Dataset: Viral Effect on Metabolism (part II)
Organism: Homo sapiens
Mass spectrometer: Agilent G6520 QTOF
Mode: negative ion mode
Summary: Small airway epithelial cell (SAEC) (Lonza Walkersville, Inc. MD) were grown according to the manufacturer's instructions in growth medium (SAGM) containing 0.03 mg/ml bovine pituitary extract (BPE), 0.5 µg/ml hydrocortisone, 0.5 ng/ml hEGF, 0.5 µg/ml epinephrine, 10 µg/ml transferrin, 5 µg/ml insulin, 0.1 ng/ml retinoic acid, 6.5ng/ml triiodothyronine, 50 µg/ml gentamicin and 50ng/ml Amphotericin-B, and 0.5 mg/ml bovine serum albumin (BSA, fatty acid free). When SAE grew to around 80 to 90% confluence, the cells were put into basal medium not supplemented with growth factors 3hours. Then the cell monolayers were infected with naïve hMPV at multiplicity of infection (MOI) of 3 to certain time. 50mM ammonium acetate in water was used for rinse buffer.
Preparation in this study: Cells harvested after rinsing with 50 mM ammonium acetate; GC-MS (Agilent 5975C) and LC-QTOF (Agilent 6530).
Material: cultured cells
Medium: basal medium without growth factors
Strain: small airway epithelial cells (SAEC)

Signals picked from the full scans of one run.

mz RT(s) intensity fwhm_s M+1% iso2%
255.025 10 2.0e3 9 - -
271.017 13 1.4e3 12 - -
286.913 15 1.1e3 8 - -
263.101 20 1.2e3 26 - -
289.073 24 1.1e3 28 - -
326.019 27 1.2e3 17 - -
194.940 28 1.7e3 13 - -
271.022 30 1.6e3 11 - -
263.044 34 2.3e3 7 - -
271.019 39 1.7e3 13 - -
258.921 41 1.2e3 67 - -
291.099 44 1.5e3 28 - -
237.089 44 1.1e3 7 - -
286.912 44 1.1e3 31 - -
155.947 46 1.2e3 56 - -
248.049 47 1.7e3 14 - -
287.101 49 1.1e3 29 - -
263.098 50 1.1e3 4 - -
165.021 52 1.3e3 69 - -
265.025 52 1.2e3 22 - -
263.041 54 2.6e3 12 - -
344.986 55 1.3e3 22 - -
174.958 57 1.7e3 37 - -
271.021 58 1.4e3 9 - -
341.029 60 1.7e3 55 - -
210.923 60 1.3e3 59 - -
263.097 60 1.2e3 8 - -
325.183 63 1.7e3 72 - -
365.264 64 1.5e3 63 - -
244.984 66 1.2e3 13 - -
341.026 67 1.5e3 19 - -
269.247 67 1.4e3 42 - -
156.949 67 1.2e3 8 - -
480.971 68 1.2e3 19 - -
248.049 70 1.9e3 23 - -
291.102 70 1.4e3 19 - -
271.016 70 1.2e3 11 - -
286.911 71 1.1e3 40 - -
230.990 72 3.2e3 79 - -
196.994 72 1.1e3 18 - -
263.041 73 2.6e3 36 - -
165.023 76 1.2e3 30 - -
217.003 76 1.1e3 52 - -
265.028 77 1.2e3 31 - -
286.046 77 1.2e3 36 - -
307.010 78 1.7e3 6 - -
287.099 79 1.2e3 45 - -
416.266 80 1.2e3 33 - -
186.975 80 1.1e3 28 - -
433.291 81 1.6e3 32 - -
271.018 82 1.3e3 20 - -
276.049 83 1.4e3 38 - -
174.956 83 1.3e3 17 - -
244.985 83 1.1e3 25 - -
155.947 84 1.1e3 35 - -
307.012 85 1.8e3 10 - -
344.985 85 1.4e3 28 - -
339.201 86 1.3e3 15 - -
235.045 86 1.1e3 8 - -
280.985 88 3.0e3 70 - -
291.099 88 1.4e3 22 - -
183.007 91 1.7e3 62 - -
430.974 92 1.8e3 36 - -
234.048 93 1.5e3 38 - -
263.098 93 1.1e3 7 - -
312.987 94 1.1e3 20 - -
365.265 95 1.4e3 21 - -
194.936 95 1.3e3 9 - -
311.168 96 1.7e3 86 - -
599.501 96 1.6e3 7 40 -
570.462 97 1.6e3 5 - -
242.176 97 1.6e3 8 - -
571.470 97 1.1e3 6 - -
194.987 97 1.1e3 10 - -
536.501 98 3.7e3 10 52 -
404.187 98 2.3e3 7 - -
534.487 98 1.4e3 7 - -
598.536 98 1.2e3 8 - -
336.325 99 3.7e3 7 - -
281.248 99 3.1e3 88 25 -
596.523 99 2.7e3 8 48 -
205.160 99 2.4e3 7 - -
337.328 99 1.5e3 6 - -
538.516 99 1.3e3 7 47 -
544.447 99 1.2e3 6 - -
386.819 99 1.1e3 10 - -
271.014 99 1.1e3 8 - -
330.982 100 2.3e3 25 - -
401.326 100 2.1e3 5 - -
375.308 100 1.9e3 3 - -
341.304 100 1.8e3 5 - -
594.963 100 1.7e3 84 - -
343.170 100 1.7e3 5 - -
373.296 100 1.7e3 6 - -
343.319 100 1.1e3 5 - -
403.341 100 1.1e3 5 - -
847.591 101 3.4e3 8 44 -
239.061 101 1.6e3 7 - -
223.025 101 1.4e3 8 - -
802.588 102 2.0e3 8 58 -
